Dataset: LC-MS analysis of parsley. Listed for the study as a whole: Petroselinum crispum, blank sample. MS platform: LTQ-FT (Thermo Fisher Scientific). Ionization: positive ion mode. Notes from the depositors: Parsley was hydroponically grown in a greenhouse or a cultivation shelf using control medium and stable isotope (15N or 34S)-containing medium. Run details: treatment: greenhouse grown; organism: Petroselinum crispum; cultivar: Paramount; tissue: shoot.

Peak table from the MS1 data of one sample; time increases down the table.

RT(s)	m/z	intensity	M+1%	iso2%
2899	517.347	3.3e4	-	-
2899	789.316	3.3e4	-	-
2899	518.091	3.3e4	-	-
2899	425.021	3.0e4	-	-
2899	651.047	2.9e4	65	-
2899	481.779	2.9e4	-	-
2901	736.694	7.1e4	-	-
2901	502.298	3.7e4	-	-
2901	651.254	3.4e4	47	-
2901	751.771	3.0e4	-	-
2901	920.858	2.9e4	-	-
2902	581.607	1.1e5	-	-
2902	559.453	2.9e4	-	-
2904	463.124	1.2e5	-	-
2904	526.214	1.2e5	-	-
2904	480.457	8.1e4	-	-
2904	442.023	3.6e4	-	-
2904	520.316	3.4e4	-	-
2904	519.115	3.1e4	-	-
2904	381.058	2.9e4	-	-
2906	526.222	9.3e4	-	-
2906	650.034	8.2e4	-	-
2906	608.334	8.0e4	35	-
2906	480.464	6.3e4	-	-
2906	462.234	6.0e4	26	-
2906	480.493	3.6e4	-	-
2908	613.920	6.8e4	-	-
2908	636.401	6.3e4	35	-
2908	523.349	5.6e4	33	-
2908	552.530	5.3e4	-	-
2908	736.703	5.0e4	-	-
2910	680.409	7.5e4	24	-
2910	629.299	5.2e4	28	-
2910	613.324	4.5e4	-	-
2910	464.128	3.6e4	-	-
2910	636.383	3.3e4	-	-
2911	611.369	3.8e4	-	-
2913	581.617	4.2e4	-	-
2914	526.198	4.8e4	-	-
2914	787.362	4.3e4	37	-
2916	613.930	3.2e4	-	-
2918	850.013	2.8e4	-	-
2920	1181.360	2.9e4	50	-
2922	535.109	6.1e4	-	-
2924	682.125	3.6e4	-	-
2926	754.481	1.2e5	32	-
2928	710.454	4.1e4	33	-
2928	557.151	2.9e4	-	-
2930	581.583	5.2e4	-	-
2930	526.197	4.6e4	-	-
2930	613.892	3.4e4	-	-
2930	552.504	3.0e4	-	-
2932	399.165	7.3e4	20	-
2932	492.245	2.8e4	-	-
2933	417.176	1.2e5	20	-
2933	526.224	5.3e4	-	-
2933	628.326	4.1e4	-	-
2935	462.234	4.6e4	24	-
2937	644.350	7.4e4	31	-
2937	480.453	3.7e4	-	-
2940	673.325	5.2e4	27	-
2942	457.207	1.3e5	27	-
2944	564.342	3.9e4	29	-
2944	680.408	3.6e4	19	-
2944	724.434	2.8e4	34	-
2946	1361.237	7.0e4	54	-
2946	518.224	5.8e4	31	-
2946	652.355	4.9e4	37	-
2946	480.459	4.0e4	-	-
2946	680.426	3.7e4	33	-
2949	681.109	3.0e4	-	-
2951	136.237	4.5e4	-	-
2951	549.125	3.0e4	-	-
2953	798.508	5.1e4	-	-
2953	613.921	4.5e4	-	-
2953	480.463	4.2e4	-	-
2955	650.029	5.4e4	-	-
2957	526.207	6.7e4	-	-
2957	650.021	6.0e4	-	-
2957	480.449	4.9e4	-	-
2957	613.904	4.8e4	-	-
2957	690.645	3.9e4	-	-
2957	1381.248	3.9e4	-	-
2957	552.516	3.9e4	-	-
2957	1105.015	3.3e4	-	-
2957	850.022	3.3e4	-	-
2957	446.147	3.0e4	-	-
2958	523.349	8.4e4	23	-
2958	446.158	4.6e4	-	-
2958	552.530	3.4e4	-	-
2958	466.265	3.3e4	-	-
2960	1364.340	1.1e5	35	10
2960	679.256	4.6e4	50	-
2960	467.096	4.2e4	-	-
2960	460.312	4.0e4	-	-
2961	464.250	4.4e4	31	-
2961	677.194	4.4e4	32	-
2961	497.114	2.9e4	-	-
2963	679.276	1.2e5	36	-
2963	393.118	1.1e5	-	-
2963	857.273	3.3e4	51	-
2963	183.086	3.1e4	-	-
2965	488.177	3.9e4	31	-
2967	526.200	4.0e4	-	-
2969	696.376	3.3e4	46	-
2969	736.674	2.9e4	-	-
2970	521.332	3.1e4	21	-
2970	538.359	2.9e4	-	-
2972	717.350	3.6e4	43	-
2972	682.128	2.9e4	-	-
2972	651.118	2.8e4	-	-
2973	1332.322	9.4e4	49	-
2973	339.708	3.7e4	35	-
2973	594.240	3.4e4	-	-
2973	331.195	3.4e4	-	-
2975	651.137	1.0e5	-	-
2977	608.368	4.1e4	29	-
2979	1417.320	1.3e5	65	30
2981	677.283	6.9e4	32	-
2983	1165.290	4.8e4	58	20
2983	581.615	3.7e4	-	-
2983	526.224	3.5e4	-	-
2985	737.100	5.3e4	47	20
2985	581.623	4.5e4	-	-
2985	650.045	4.5e4	-	-
2985	526.232	4.2e4	-	-
2985	613.932	3.3e4	-	-
2985	480.471	3.2e4	-	-
2985	552.537	2.8e4	-	-
2987	1473.310	1.2e5	65	36
2987	607.167	7.5e4	30	-
2987	650.034	3.3e4	-	-
2989	1387.307	7.8e4	81	36
2989	737.181	5.8e4	31	-
2989	425.093	3.5e4	-	-
2990	584.256	7.0e4	24	-
2990	530.187	4.6e4	25	-
2990	513.161	3.1e4	37	-
2992	440.249	4.3e4	21	-
2994	545.203	4.7e4	28	-
2994	483.135	3.7e4	-	-
2996	654.298	3.8e4	33	-
2996	581.604	3.5e4	-	-
2997	510.255	3.2e4	-	-
2999	823.231	1.3e5	42	13
2999	361.721	8.8e4	26	-
2999	379.240	5.6e4	26	-
2999	705.410	5.5e4	42	-
2999	353.208	4.9e4	33	-
2999	1301.308	3.7e4	70	-
2999	652.140	3.1e4	-	-
2999	609.349	2.8e4	-	-
3001	526.231	3.0e4	-	-
3003	504.338	7.3e4	23	-
3003	581.622	3.4e4	-	-
3005	565.156	4.8e4	-	-
3005	650.046	3.1e4	-	-
3005	914.497	2.8e4	48	-
3007	449.239	8.6e4	24	-
3009	464.249	9.3e4	22	15
3009	486.255	7.5e4	18	-
3009	398.239	4.6e4	22	-
3009	317.196	3.8e4	15	-
3009	652.394	3.6e4	37	-
3011	538.359	4.7e4	35	-
3011	535.108	3.3e4	35	-
3012	730.350	1.4e5	29	8
3012	462.234	9.5e4	21	-
3012	581.613	3.4e4	-	-
3012	521.333	3.4e4	35	-
3012	526.222	3.3e4	-	-
3012	474.161	3.0e4	-	-
3016	607.166	5.8e4	26	20
3018	683.385	3.5e4	32	-
3019	553.156	4.6e4	22	-
3021	581.592	3.5e4	-	-
3021	526.204	3.3e4	-	-
3021	650.013	3.1e4	-	-
3023	401.253	9.4e4	29	-
3023	383.734	7.6e4	43	-
3023	425.093	3.4e4	-	-
3023	1381.255	3.0e4	-	-
3025	1199.275	4.7e4	65	-
3025	436.218	4.4e4	31	-
3025	375.221	3.6e4	52	-
3025	483.186	3.1e4	-	-
3025	440.249	2.8e4	-	-
3027	1169.263	1.3e5	57	25
3027	581.604	4.3e4	-	-
3027	650.027	4.0e4	-	-
3027	526.215	3.7e4	-	-
3027	740.447	2.9e4	40	-
3027	613.914	2.9e4	-	-
3029	650.048	4.1e4	-	-
3031	1255.264	1.2e5	62	22
3031	1285.273	6.8e4	61	26
3031	581.622	4.3e4	-	-
3031	526.228	4.0e4	-	-
3031	741.204	3.3e4	29	-
3031	480.471	3.0e4	-	-
3031	736.716	2.9e4	-	-
3031	690.671	2.8e4	-	-
3037	581.613	3.6e4	-	-
3039	459.223	4.7e4	28	-
3042	548.364	9.8e4	23	-
3042	559.145	3.7e4	35	-
3042	534.218	3.5e4	-	-
3044	707.219	4.2e4	35	-
3046	466.265	1.3e5	23	-
3046	572.255	8.2e4	23	-
3046	476.176	4.6e4	22	-
3046	565.156	3.6e4	-	-
3048	828.499	1.1e5	37	11
3048	423.266	1.1e5	33	-
3048	711.192	8.5e4	43	11
3048	405.748	5.0e4	34	-
3048	763.245	3.1e4	42	-
3050	695.219	4.1e4	37	-
3054	526.200	2.8e4	-	-
3056	462.234	7.8e4	23	-
3056	464.249	3.1e4	20	-
3057	526.192	3.0e4	-	-
3059	1037.221	4.4e4	-	-
3059	581.579	3.1e4	-	-
3061	525.197	7.6e4	-	-
3061	442.265	6.3e4	25	-
3065	549.092	3.9e4	46	-
3065	650.021	3.2e4	-	-
3065	526.210	3.0e4	-	-
3067	501.145	3.7e4	-	-
3067	454.265	2.9e4	-	-
3069	483.135	6.9e4	20	-
3069	445.279	5.8e4	-	-
3069	649.997	3.0e4	-	-
3069	427.760	2.8e4	41	-
3071	872.526	3.8e4	49	-
3071	581.578	3.3e4	-	-
3071	526.191	3.1e4	-	-
3071	763.245	2.8e4	41	-
3073	696.214	7.8e4	37	-
3073	754.426	3.6e4	34	-
3073	693.277	3.2e4	34	-
3077	592.391	1.1e5	26	-
3077	818.215	9.8e4	41	10
3077	693.167	3.1e4	41	-
3077	581.589	2.9e4	-	-
3080	596.256	6.2e4	24	-
3082	581.604	3.3e4	-	-
3082	516.338	2.8e4	-	-
3086	1199.275	1.1e5	66	20
3086	1301.306	5.5e4	53	-
3088	549.160	1.3e5	30	5
3088	581.594	3.5e4	-	-
3089	467.292	3.9e4	38	-
3089	548.364	3.2e4	-	-
3091	779.204	6.4e4	42	14
3091	611.219	3.8e4	33	-
3091	575.197	3.3e4	33	-
3093	593.208	8.9e4	30	-
3095	798.452	3.6e4	40	-
3101	425.144	5.9e4	19	-
3101	586.279	3.7e4	27	-
3103	443.155	6.1e4	24	-
3103	486.291	4.0e4	24	-
3103	618.239	3.7e4	28	-
3109	636.417	1.1e5	27	6
3111	767.203	3.0e4	35	-
3113	625.176	3.0e4	-	-
3117	842.478	2.8e4	46	-
3119	581.573	2.7e4	-	-
3121	631.203	6.0e4	37	9
3123	1301.306	3.9e4	-	-
3123	581.601	3.0e4	-	-
3124	650.006	3.1e4	-	-
3124	512.270	3.0e4	-	-
3126	914.497	7.2e4	46	10
3126	581.586	3.1e4	-	-
3128	1299.327	3.2e4	63	-
3130	526.194	3.2e4	-	-
3130	581.579	3.1e4	-	-
3134	745.094	7.6e4	-	-
3134	750.074	4.0e4	-	-
3134	596.256	3.8e4	27	-
3136	680.443	7.8e4	26	6
3136	671.161	4.2e4	28	-
3136	460.181	3.7e4	-	-
3144	636.417	7.1e4	32	8
3150	449.238	3.4e4	19	-
3152	416.192	1.4e5	18	-
3154	821.229	3.5e4	49	15
3156	529.258	1.2e5	26	5
3156	1077.251	3.0e4	54	22
3158	559.145	2.8e4	34	-
3160	724.469	4.4e4	42	9
3160	902.272	2.7e4	46	17
3162	637.176	8.0e4	-	-
3162	446.166	3.9e4	18	-
3166	793.219	8.0e4	44	12
3168	680.443	7.9e4	31	8
3172	641.150	8.3e4	31	-
3172	476.176	5.8e4	19	-
3177	781.219	1.0e5	42	7
3179	723.176	7.5e4	38	9
3183	1099.349	3.1e4	118	-
3185	849.245	9.7e4	42	10
3185	1099.600	3.9e4	21	-
3189	751.244	3.2e4	39	-
3192	783.235	5.8e4	43	13
3192	724.469	5.4e4	37	10
3196	444.150	7.2e4	18	-
3196	605.114	2.8e4	31	-
3198	655.353	2.8e4	-	-
3200	633.256	3.1e4	37	-
3202	451.290	7.5e4	21	-
3202	468.317	5.8e4	24	-
3213	393.264	3.6e4	-	-
3213	768.495	3.0e4	40	10
3228	442.265	7.4e4	20	-
3232	664.290	5.2e4	32	-
3232	479.155	4.1e4	25	-
3232	312.180	3.6e4	20	-
3236	415.277	3.8e4	38	-
3238	556.202	2.8e4	28	-
3242	865.349	4.9e4	43	14
3242	805.219	4.9e4	44	-
3242	834.318	3.6e4	40	14
3244	997.428	4.4e4	54	20
3247	619.276	3.9e4	28	-
3249	797.192	4.3e4	40	13
3251	672.192	8.0e4	33	6
3253	437.291	3.7e4	51	-
3262	598.271	5.6e4	28	-
3262	595.145	2.8e4	39	-
3268	459.304	3.6e4	47	-
3273	801.224	5.4e4	40	10
3277	536.415	1.1e5	29	4
3279	550.322	4.7e4	34	-
3279	665.171	2.8e4	32	-
3283	509.202	6.8e4	24	-
3283	600.295	3.2e4	33	-
3285	526.228	8.6e4	28	-
3287	951.350	3.5e4	54	11
3292	745.094	5.1e4	-	-
3294	685.176	1.3e5	32	7
3294	537.291	9.0e4	24	4
3294	554.317	8.0e4	28	-
3298	837.245	5.6e4	37	10
3300	473.144	3.5e4	25	-
3307	619.276	7.4e4	34	6
3309	310.222	4.4e4	13	-
3317	563.139	7.4e4	28	-
3326	1005.266	4.3e4	48	16
3332	951.350	9.9e4	46	12
3336	747.250	1.2e5	37	10
3336	664.291	5.4e4	37	-
3336	634.195	3.0e4	33	-
3340	1192.354	1.3e5	60	23
3343	1175.326	1.3e5	60	25
3343	471.150	7.8e4	24	-
3343	1011.279	4.2e4	52	16
3347	953.236	4.3e4	53	-
3349	354.249	4.9e4	14	-
3351	413.108	8.7e4	-	-
3351	789.189	4.4e4	36	-
3351	561.161	3.8e4	33	-
3353	581.127	3.1e4	33	-
3353	597.101	3.1e4	39	-
3353	526.200	2.7e4	-	-
3355	581.589	2.9e4	-	-
3355	474.300	2.8e4	51	-
3357	1048.310	4.7e4	66	22
3363	787.208	4.1e4	37	10
3363	418.207	3.6e4	23	-
3365	821.250	4.3e4	43	10
3365	496.313	3.0e4	55	-
3372	1169.428	1.3e5	63	24
3372	831.235	4.1e4	43	-
3380	398.275	5.4e4	13	-
3382	644.147	4.9e4	56	-
3382	271.081	3.2e4	-	-
3385	636.161	3.6e4	70	-
3387	655.144	5.7e4	38	-
3387	526.217	5.1e4	-	-
3387	552.527	3.0e4	-	-
3389	453.130	1.2e5	-	-
3389	639.170	6.8e4	33	-
3389	1358.411	3.0e4	-	-
3389	183.086	2.9e4	-	-
3389	944.253	2.7e4	-	-
3391	649.214	1.4e5	30	-
3391	1294.491	1.0e5	73	28
3391	271.081	6.6e4	-	-
3391	436.132	3.6e4	-	-
3391	678.284	3.1e4	42	-
3391	676.291	3.0e4	-	-
3393	494.166	7.5e4	22	-
3393	1069.266	5.4e4	70	-
3394	923.284	7.5e4	45	17
3394	453.123	3.3e4	-	-
3394	1357.407	3.3e4	-	-
